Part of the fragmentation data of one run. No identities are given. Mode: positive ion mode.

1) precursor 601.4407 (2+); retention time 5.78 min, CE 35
m/z 133.0861, Int. 59
m/z 134.0892, Int. 12
m/z 173.4584, Int. 100
m/z 177.1125, Int. 26
m/z 417.2607, Int. 30
m/z 477.5233, Int. 12
m/z 603.4156, Int. 16
m/z 603.5493, Int. 21
m/z 736.5450, Int. 13
m/z 839.9638, Int. 14

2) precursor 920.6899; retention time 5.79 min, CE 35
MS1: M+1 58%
m/z 101.9242, Int. 45
m/z 115.9535, Int. 40
m/z 119.0988, Int. 57
m/z 133.0861, Int. 100
m/z 150.0728, Int. 45
m/z 194.8036, Int. 47
m/z 382.2169, Int. 65
m/z 431.3007, Int. 66
m/z 435.3160, Int. 60
m/z 477.3931, Int. 58

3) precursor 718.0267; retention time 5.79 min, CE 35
m/z 88.0486, Int. 14
m/z 89.0604, Int. 100
m/z 107.8976, Int. 12
m/z 133.0870, Int. 71
m/z 177.1131, Int. 28
m/z 184.0751, Int. 59
m/z 201.2567, Int. 13
m/z 362.3697, Int. 15
m/z 474.9068, Int. 13
m/z 504.3141, Int. 25

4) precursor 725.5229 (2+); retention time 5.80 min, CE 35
m/z 133.0862, Int. 35
m/z 147.3294, Int. 15
m/z 147.3488, Int. 18
m/z 147.3580, Int. 43
m/z 147.3684, Int. 18
m/z 173.4617, Int. 100
m/z 476.0016, Int. 14
m/z 701.3522, Int. 16
m/z 727.6907, Int. 20
m/z 849.0311, Int. 17

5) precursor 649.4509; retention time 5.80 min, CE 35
m/z 241.0847, Int. 8
m/z 282.7499, Int. 8
m/z 291.1111, Int. 7
m/z 418.3080, Int. 7
m/z 649.4510, Int. 100

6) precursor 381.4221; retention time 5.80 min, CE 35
m/z 78.1118, Int. 3
m/z 89.0597, Int. 10
m/z 119.0998, Int. 3
m/z 180.2200, Int. 3
m/z 195.1229, Int. 10
m/z 196.1261, Int. 8
m/z 284.0552, Int. 3
m/z 381.4220, Int. 100

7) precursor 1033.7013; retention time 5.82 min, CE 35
m/z 169.1338, Int. 34
m/z 217.1076, Int. 42
m/z 237.2602, Int. 38
m/z 421.3152, Int. 51
m/z 484.6745, Int. 48
m/z 508.3117, Int. 43
m/z 582.2266, Int. 48
m/z 596.3100, Int. 100
m/z 797.3610, Int. 44

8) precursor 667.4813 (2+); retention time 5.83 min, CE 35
m/z 133.0861, Int. 56
m/z 147.3374, Int. 23
m/z 147.3459, Int. 26
m/z 147.3565, Int. 46
m/z 147.3658, Int. 27
m/z 173.4624, Int. 100
m/z 177.1127, Int. 23
m/z 313.3123, Int. 23
m/z 606.4518, Int. 49
m/z 669.4202, Int. 22

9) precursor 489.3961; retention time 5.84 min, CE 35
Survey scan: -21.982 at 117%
m/z 72.9302, Int. 47
m/z 89.0599, Int. 55
m/z 153.0547, Int. 46
m/z 165.0909, Int. 51
m/z 167.0708, Int. 100
m/z 250.8155, Int. 48
m/z 360.2112, Int. 96
m/z 382.7803, Int. 53
m/z 429.3363, Int. 49
m/z 472.3347, Int. 85

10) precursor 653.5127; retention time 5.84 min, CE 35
m/z 89.0600, Int. 63
m/z 145.0611, Int. 79
m/z 210.1852, Int. 54
m/z 259.1704, Int. 45
m/z 280.2647, Int. 83
m/z 308.2595, Int. 100
m/z 326.2707, Int. 46
m/z 395.2918, Int. 47
m/z 413.3023, Int. 62
m/z 635.4976, Int. 62

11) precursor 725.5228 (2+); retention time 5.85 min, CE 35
m/z 133.0861, Int. 100
m/z 173.4585, Int. 77
m/z 177.1125, Int. 49
m/z 221.1387, Int. 37
m/z 341.3430, Int. 17
m/z 353.2180, Int. 15
m/z 385.3700, Int. 12
m/z 725.5221, Int. 16
m/z 916.5739, Int. 12
m/z 960.5980, Int. 14

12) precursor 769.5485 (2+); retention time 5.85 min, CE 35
m/z 133.0860, Int. 48
m/z 173.4603, Int. 100
m/z 177.1126, Int. 25
m/z 221.1391, Int. 17
m/z 265.1647, Int. 7
m/z 341.3424, Int. 9
m/z 353.2178, Int. 7
m/z 355.7934, Int. 8
m/z 385.3690, Int. 8
m/z 1124.8209, Int. 6

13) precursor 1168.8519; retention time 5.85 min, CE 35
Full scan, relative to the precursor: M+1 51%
m/z 133.0863, Int. 100
m/z 162.8857, Int. 59
m/z 246.2929, Int. 59
m/z 338.9391, Int. 74
m/z 340.7648, Int. 66
m/z 546.1088, Int. 82
m/z 564.1213, Int. 64
m/z 654.7291, Int. 63
m/z 730.7411, Int. 75
m/z 844.5247, Int. 72

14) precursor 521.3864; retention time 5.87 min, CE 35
m/z 85.8677, Int. 74
m/z 89.0599, Int. 100
m/z 119.0292, Int. 68
m/z 133.0861, Int. 82
m/z 211.2336, Int. 69
m/z 356.2221, Int. 80

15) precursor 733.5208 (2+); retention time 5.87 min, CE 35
m/z 133.0859, Int. 20
m/z 170.3981, Int. 13
m/z 173.4566, Int. 100
m/z 173.4660, Int. 45
m/z 424.9736, Int. 14
m/z 526.6503, Int. 17
m/z 784.2704, Int. 17
m/z 976.4808, Int. 15
m/z 1030.6940, Int. 14
m/z 1269.8184, Int. 15

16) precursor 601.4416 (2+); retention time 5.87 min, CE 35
m/z 133.0861, Int. 76
m/z 147.3583, Int. 45
m/z 147.3674, Int. 24
m/z 173.4585, Int. 100
m/z 173.4677, Int. 25
m/z 177.1124, Int. 35
m/z 221.1381, Int. 19
m/z 416.2576, Int. 29
m/z 549.8510, Int. 16
m/z 971.2341, Int. 19

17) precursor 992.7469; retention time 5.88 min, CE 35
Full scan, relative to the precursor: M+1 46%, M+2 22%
m/z 133.0863, Int. 91
m/z 259.2977, Int. 98
m/z 269.9945, Int. 93
m/z 366.9809, Int. 94
m/z 509.9576, Int. 94
m/z 512.4081, Int. 95
m/z 525.9087, Int. 93
m/z 709.0359, Int. 92
m/z 724.3117, Int. 100
m/z 826.4679, Int. 97

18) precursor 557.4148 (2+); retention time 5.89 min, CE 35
m/z 133.0862, Int. 29
m/z 173.4599, Int. 100
m/z 177.1127, Int. 11
m/z 372.2338, Int. 8
m/z 373.2346, Int. 9
m/z 523.4730, Int. 6
m/z 559.3855, Int. 10
m/z 559.4800, Int. 8
m/z 777.8605, Int. 7
m/z 834.5142, Int. 6

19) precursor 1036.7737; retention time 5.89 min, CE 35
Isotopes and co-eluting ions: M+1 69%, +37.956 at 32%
m/z 211.2316, Int. 36
m/z 289.8897, Int. 36
m/z 326.6602, Int. 35
m/z 374.6611, Int. 34
m/z 558.3255, Int. 100
m/z 658.0886, Int. 37
m/z 707.6698, Int. 36
m/z 899.0522, Int. 38
m/z 949.2593, Int. 43
m/z 993.7332, Int. 56

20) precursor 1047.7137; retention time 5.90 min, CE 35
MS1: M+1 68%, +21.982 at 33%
m/z 120.0809, Int. 27
m/z 314.6923, Int. 15
m/z 318.1443, Int. 16
m/z 389.2213, Int. 20
m/z 390.2233, Int. 17
m/z 564.2836, Int. 20
m/z 565.2865, Int. 25
m/z 582.2925, Int. 71
m/z 583.2964, Int. 100
m/z 918.3235, Int. 15

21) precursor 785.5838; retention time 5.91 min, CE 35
m/z 94.0083, Int. 33
m/z 184.0733, Int. 100
m/z 234.0504, Int. 65
m/z 284.3263, Int. 62
m/z 575.8389, Int. 73
m/z 609.8046, Int. 79
m/z 750.4699, Int. 79
m/z 763.3691, Int. 72

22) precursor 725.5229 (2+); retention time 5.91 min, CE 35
m/z 133.0861, Int. 100
m/z 173.4561, Int. 59
m/z 173.4656, Int. 40
m/z 177.1125, Int. 52
m/z 221.1389, Int. 35
m/z 309.1912, Int. 14
m/z 341.3421, Int. 16
m/z 353.2191, Int. 13
m/z 725.5232, Int. 16
m/z 960.5981, Int. 16

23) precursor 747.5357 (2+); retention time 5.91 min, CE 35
m/z 131.0703, Int. 9
m/z 133.0861, Int. 79
m/z 173.4604, Int. 100
m/z 177.1125, Int. 41
m/z 221.1388, Int. 17
m/z 341.3424, Int. 12
m/z 385.3687, Int. 11
m/z 730.5407, Int. 26
m/z 1116.0317, Int. 8
m/z 1300.9458, Int. 9

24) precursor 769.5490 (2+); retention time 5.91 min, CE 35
m/z 133.0861, Int. 86
m/z 173.4578, Int. 100
m/z 173.4673, Int. 19
m/z 177.1124, Int. 43
m/z 199.1257, Int. 9
m/z 221.1391, Int. 19
m/z 260.8613, Int. 9
m/z 341.3431, Int. 15
m/z 769.5486, Int. 14
m/z 1072.4010, Int. 10

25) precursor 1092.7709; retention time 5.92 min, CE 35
m/z 120.0810, Int. 16
m/z 231.7650, Int. 8
m/z 243.8242, Int. 7
m/z 300.1360, Int. 8
m/z 318.1467, Int. 8
m/z 417.2152, Int. 10
m/z 564.2844, Int. 21
m/z 582.2939, Int. 100
m/z 658.8158, Int. 9
m/z 818.2135, Int. 8

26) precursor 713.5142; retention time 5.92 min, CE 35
m/z 82.9308, Int. 44
m/z 89.0603, Int. 100
m/z 133.0866, Int. 80
m/z 190.1034, Int. 51
m/z 249.9141, Int. 53
m/z 308.0868, Int. 50

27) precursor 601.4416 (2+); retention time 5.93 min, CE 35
m/z 133.0861, Int. 59
m/z 173.4556, Int. 100
m/z 173.4653, Int. 96
m/z 177.1124, Int. 26
m/z 326.2692, Int. 32
m/z 327.2735, Int. 51
m/z 417.2615, Int. 16
m/z 897.8528, Int. 14
m/z 903.0283, Int. 14
m/z 1085.2152, Int. 14

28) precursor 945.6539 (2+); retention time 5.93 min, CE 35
m/z 173.4585, Int. 100
m/z 173.4679, Int. 18
m/z 181.7739, Int. 11
m/z 297.5894, Int. 12
m/z 361.2888, Int. 11
m/z 373.0543, Int. 11
m/z 724.0895, Int. 12
m/z 887.9271, Int. 13
m/z 918.8198, Int. 11
m/z 1029.5934, Int. 11

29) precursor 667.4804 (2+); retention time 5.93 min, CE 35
m/z 133.0860, Int. 56
m/z 173.4612, Int. 100
m/z 177.1127, Int. 20
m/z 199.1260, Int. 16
m/z 221.1392, Int. 19
m/z 265.1664, Int. 9
m/z 313.3111, Int. 12
m/z 658.9759, Int. 9
m/z 694.1136, Int. 9
m/z 830.3083, Int. 9

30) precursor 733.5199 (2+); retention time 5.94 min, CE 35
m/z 133.0860, Int. 96
m/z 134.0894, Int. 16
m/z 173.4540, Int. 32
m/z 173.4635, Int. 100
m/z 177.1125, Int. 44
m/z 199.1267, Int. 12
m/z 221.1388, Int. 25
m/z 313.3094, Int. 12
m/z 1141.8120, Int. 15
m/z 1424.9332, Int. 14

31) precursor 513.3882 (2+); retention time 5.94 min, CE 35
m/z 133.0861, Int. 100
m/z 134.0894, Int. 23
m/z 173.4561, Int. 76
m/z 173.4655, Int. 55
m/z 177.1125, Int. 52
m/z 221.1388, Int. 23
m/z 327.2023, Int. 48
m/z 328.2054, Int. 61
m/z 384.2386, Int. 18
m/z 496.3947, Int. 35

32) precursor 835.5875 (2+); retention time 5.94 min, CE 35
m/z 173.4566, Int. 100
m/z 173.4662, Int. 42
m/z 177.1125, Int. 34
m/z 221.1390, Int. 21
m/z 247.0330, Int. 16
m/z 251.5104, Int. 15
m/z 344.0992, Int. 14
m/z 378.0351, Int. 19
m/z 426.8553, Int. 17
m/z 668.9794, Int. 16

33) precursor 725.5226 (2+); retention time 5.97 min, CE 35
m/z 133.0860, Int. 85
m/z 173.4608, Int. 100
m/z 177.1124, Int. 35
m/z 221.1386, Int. 20
m/z 243.1528, Int. 12
m/z 385.3690, Int. 10
m/z 397.2449, Int. 10
m/z 717.0149, Int. 13
m/z 1169.8563, Int. 11
m/z 1212.8796, Int. 11

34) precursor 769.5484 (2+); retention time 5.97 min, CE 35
m/z 133.0860, Int. 89
m/z 173.4573, Int. 100
m/z 173.4667, Int. 25
m/z 177.1123, Int. 45
m/z 199.1258, Int. 18
m/z 221.1388, Int. 32
m/z 761.5380, Int. 13
m/z 769.5488, Int. 20
m/z 1212.8737, Int. 13
m/z 1256.9030, Int. 11

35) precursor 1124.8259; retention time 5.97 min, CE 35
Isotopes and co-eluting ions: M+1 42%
m/z 123.8933, Int. 45
m/z 133.0862, Int. 100
m/z 165.8885, Int. 56
m/z 177.1122, Int. 84
m/z 192.1216, Int. 50
m/z 516.2823, Int. 85
m/z 792.5286, Int. 69
m/z 932.5049, Int. 79
m/z 963.6492, Int. 63
m/z 975.2664, Int. 60

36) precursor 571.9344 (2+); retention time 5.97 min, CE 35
m/z 133.0860, Int. 97
m/z 134.0894, Int. 21
m/z 173.4615, Int. 100
m/z 177.1125, Int. 39
m/z 222.1422, Int. 19
m/z 283.1755, Int. 15
m/z 372.2310, Int. 22
m/z 373.2357, Int. 16
m/z 555.4378, Int. 53
m/z 573.4391, Int. 16

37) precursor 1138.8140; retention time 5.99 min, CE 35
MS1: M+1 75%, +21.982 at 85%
m/z 120.0809, Int. 15
m/z 450.4325, Int. 18
m/z 515.8438, Int. 12
m/z 547.4479, Int. 16
m/z 582.2908, Int. 15
m/z 625.3696, Int. 18
m/z 643.3832, Int. 100
m/z 661.3932, Int. 84
m/z 715.7198, Int. 12
m/z 1138.8073, Int. 14

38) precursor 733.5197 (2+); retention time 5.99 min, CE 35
m/z 133.0860, Int. 95
m/z 134.0896, Int. 22
m/z 173.4552, Int. 76
m/z 173.4648, Int. 100
m/z 177.1125, Int. 44
m/z 221.1385, Int. 43
m/z 309.9515, Int. 16
m/z 725.5048, Int. 15
m/z 1229.8873, Int. 20
m/z 1307.5168, Int. 17

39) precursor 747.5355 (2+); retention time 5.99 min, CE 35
m/z 133.0860, Int. 39
m/z 147.4614, Int. 7
m/z 173.4602, Int. 100
m/z 177.1125, Int. 20
m/z 177.4929, Int. 6
m/z 206.9054, Int. 9
m/z 229.6518, Int. 8
m/z 231.0286, Int. 7
m/z 293.1667, Int. 7
m/z 731.5443, Int. 19

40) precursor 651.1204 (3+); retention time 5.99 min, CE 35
m/z 173.4594, Int. 100
m/z 177.1124, Int. 25
m/z 221.1388, Int. 11
m/z 259.1700, Int. 10
m/z 408.7687, Int. 10
m/z 510.4603, Int. 39
m/z 726.8585, Int. 10
m/z 930.1191, Int. 9
m/z 1256.9004, Int. 26
m/z 1257.9073, Int. 18

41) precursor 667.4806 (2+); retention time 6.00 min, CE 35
m/z 133.0860, Int. 32
m/z 173.4588, Int. 100
m/z 177.1124, Int. 10
m/z 267.2253, Int. 10
m/z 428.8679, Int. 10
m/z 473.9291, Int. 10
m/z 626.7817, Int. 10
m/z 659.9721, Int. 14
m/z 792.7646, Int. 10
m/z 1311.1901, Int. 10

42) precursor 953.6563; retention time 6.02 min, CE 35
m/z 133.0864, Int. 100
m/z 260.9172, Int. 85
m/z 262.2829, Int. 67
m/z 291.8574, Int. 94
m/z 360.9633, Int. 74
m/z 505.2943, Int. 83
m/z 622.0297, Int. 74
m/z 704.5700, Int. 82
m/z 846.4528, Int. 85
m/z 875.2676, Int. 88

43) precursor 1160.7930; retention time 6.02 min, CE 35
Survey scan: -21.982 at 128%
m/z 128.9804, Int. 3
m/z 311.2899, Int. 2
m/z 586.3439, Int. 3
m/z 654.5182, Int. 7
m/z 789.7060, Int. 3
m/z 900.6392, Int. 5
m/z 967.7200, Int. 3
m/z 1013.7256, Int. 10
m/z 1116.7654, Int. 3
m/z 1160.7942, Int. 100

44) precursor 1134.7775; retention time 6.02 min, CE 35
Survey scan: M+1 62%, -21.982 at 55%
m/z 126.0891, Int. 2
m/z 409.1411, Int. 2
m/z 438.1093, Int. 2
m/z 518.5067, Int. 2
m/z 628.5004, Int. 3
m/z 951.1704, Int. 3
m/z 986.3484, Int. 2
m/z 987.7091, Int. 7
m/z 1033.3818, Int. 3
m/z 1134.7770, Int. 100

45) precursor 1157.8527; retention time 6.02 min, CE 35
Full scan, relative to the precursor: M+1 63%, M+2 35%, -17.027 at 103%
m/z 183.1126, Int. 16
m/z 521.4319, Int. 17
m/z 625.3683, Int. 15
m/z 629.3636, Int. 20
m/z 643.3829, Int. 100
m/z 647.3771, Int. 30
m/z 661.3928, Int. 92
m/z 1094.7886, Int. 15
m/z 1112.7971, Int. 28
m/z 1156.0127, Int. 17

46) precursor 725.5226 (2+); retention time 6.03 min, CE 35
m/z 133.0859, Int. 63
m/z 173.4577, Int. 100
m/z 173.4669, Int. 24
m/z 177.1125, Int. 16
m/z 221.1389, Int. 20
m/z 316.6571, Int. 10
m/z 599.7227, Int. 10
m/z 717.5090, Int. 12
m/z 760.0842, Int. 10
m/z 1434.9421, Int. 11

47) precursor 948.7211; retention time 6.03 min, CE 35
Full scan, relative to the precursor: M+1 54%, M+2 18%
m/z 118.0256, Int. 27
m/z 133.0861, Int. 98
m/z 140.8524, Int. 32
m/z 177.0064, Int. 31
m/z 285.3486, Int. 43
m/z 501.5760, Int. 40
m/z 510.7393, Int. 41
m/z 673.6669, Int. 44
m/z 777.0687, Int. 40
m/z 932.6995, Int. 100

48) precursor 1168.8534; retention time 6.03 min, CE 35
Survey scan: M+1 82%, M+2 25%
m/z 109.9088, Int. 38
m/z 248.8966, Int. 60
m/z 339.7680, Int. 61
m/z 346.2820, Int. 63
m/z 607.1398, Int. 69
m/z 608.0020, Int. 100
m/z 649.8384, Int. 63
m/z 1067.3993, Int. 77
m/z 1079.5035, Int. 71
m/z 1095.0778, Int. 76

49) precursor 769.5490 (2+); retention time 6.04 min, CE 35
m/z 133.0860, Int. 100
m/z 173.4618, Int. 44
m/z 177.1125, Int. 52
m/z 221.1387, Int. 29
m/z 243.1517, Int. 11
m/z 341.3427, Int. 15
m/z 385.3696, Int. 11
m/z 761.5348, Int. 19
m/z 1092.6755, Int. 11
m/z 1136.7057, Int. 11

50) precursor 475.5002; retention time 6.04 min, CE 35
m/z 70.0388, Int. 2
m/z 74.9910, Int. 2
m/z 80.0657, Int. 2
m/z 107.9978, Int. 2
m/z 143.9032, Int. 2
m/z 264.2735, Int. 2
m/z 352.1963, Int. 2
m/z 384.2974, Int. 2
m/z 475.4998, Int. 100

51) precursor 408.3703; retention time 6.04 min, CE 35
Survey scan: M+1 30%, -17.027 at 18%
m/z 66.9640, Int. 38
m/z 80.9479, Int. 66
m/z 89.0597, Int. 98
m/z 133.0862, Int. 48
m/z 134.8496, Int. 42
m/z 162.1230, Int. 44
m/z 195.1229, Int. 100
m/z 196.1263, Int. 64
m/z 229.1218, Int. 46
m/z 279.0760, Int. 39

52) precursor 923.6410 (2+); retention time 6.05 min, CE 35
m/z 173.4549, Int. 72
m/z 173.4647, Int. 100
m/z 206.5733, Int. 25
m/z 221.1388, Int. 24
m/z 279.3000, Int. 24
m/z 309.1887, Int. 24
m/z 318.5364, Int. 26
m/z 343.3536, Int. 25
m/z 531.8265, Int. 28
m/z 640.3485, Int. 25

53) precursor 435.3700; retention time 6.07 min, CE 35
m/z 86.9114, Int. 63
m/z 89.0557, Int. 62
m/z 89.0597, Int. 59
m/z 125.0959, Int. 78
m/z 147.0322, Int. 70
m/z 169.0863, Int. 100
m/z 255.9487, Int. 62
m/z 278.6921, Int. 63
m/z 279.2999, Int. 59
m/z 309.6896, Int. 59

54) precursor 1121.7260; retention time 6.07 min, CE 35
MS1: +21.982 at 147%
m/z 120.0809, Int. 56
m/z 229.2113, Int. 25
m/z 292.2095, Int. 28
m/z 308.6674, Int. 28
m/z 380.4268, Int. 29
m/z 582.2936, Int. 100
m/z 596.3121, Int. 39
m/z 700.9882, Int. 33
m/z 905.8115, Int. 36
m/z 1012.0173, Int. 33

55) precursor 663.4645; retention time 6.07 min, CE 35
m/z 89.0597, Int. 100
m/z 133.0860, Int. 88
m/z 227.2009, Int. 64
m/z 277.2172, Int. 56
m/z 321.2441, Int. 37
m/z 384.1454, Int. 45
m/z 496.2706, Int. 84
m/z 552.3336, Int. 62
m/z 608.3932, Int. 73
m/z 647.4377, Int. 72

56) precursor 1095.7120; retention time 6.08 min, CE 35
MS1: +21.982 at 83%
m/z 120.0809, Int. 75
m/z 207.1132, Int. 20
m/z 318.1458, Int. 36
m/z 473.1993, Int. 18
m/z 525.0665, Int. 16
m/z 564.2829, Int. 42
m/z 582.2920, Int. 96
m/z 702.5212, Int. 16
m/z 948.6391, Int. 17
m/z 1095.7026, Int. 100

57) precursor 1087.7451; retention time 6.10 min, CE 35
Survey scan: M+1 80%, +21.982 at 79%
m/z 207.1132, Int. 18
m/z 237.8069, Int. 11
m/z 286.9144, Int. 10
m/z 293.2364, Int. 11
m/z 318.1457, Int. 20
m/z 476.6939, Int. 11
m/z 539.2109, Int. 13
m/z 563.7327, Int. 11
m/z 578.2990, Int. 36
m/z 596.3098, Int. 100

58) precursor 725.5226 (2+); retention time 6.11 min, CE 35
m/z 133.0860, Int. 58
m/z 134.0895, Int. 13
m/z 173.4595, Int. 100
m/z 177.1122, Int. 34
m/z 178.1152, Int. 11
m/z 221.1388, Int. 14
m/z 222.0855, Int. 10
m/z 718.0111, Int. 15
m/z 727.0253, Int. 20
m/z 1214.8759, Int. 12

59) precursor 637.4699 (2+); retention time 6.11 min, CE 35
m/z 133.0864, Int. 18
m/z 160.9004, Int. 8
m/z 173.4601, Int. 100
m/z 179.1779, Int. 9
m/z 514.4693, Int. 9
m/z 615.2495, Int. 12
m/z 639.5854, Int. 22
m/z 666.1709, Int. 9
m/z 680.8058, Int. 10
m/z 906.6299, Int. 11

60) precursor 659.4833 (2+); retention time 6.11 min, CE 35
m/z 133.0861, Int. 52
m/z 147.3465, Int. 30
m/z 147.3565, Int. 58
m/z 147.3663, Int. 33
m/z 173.4559, Int. 67
m/z 173.4651, Int. 41
m/z 177.1122, Int. 33
m/z 520.5060, Int. 32
m/z 661.4731, Int. 25
m/z 661.5754, Int. 100

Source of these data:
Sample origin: Homo sapiens
MS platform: Obitrap ID-X Tribrid
Run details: material: tibial bone; time: 219 days post-mortem; method: reversed-phase C18, positive ESI, lipidomics; clinical group: deceased body donor; decomposition stage: Skeletonised
Data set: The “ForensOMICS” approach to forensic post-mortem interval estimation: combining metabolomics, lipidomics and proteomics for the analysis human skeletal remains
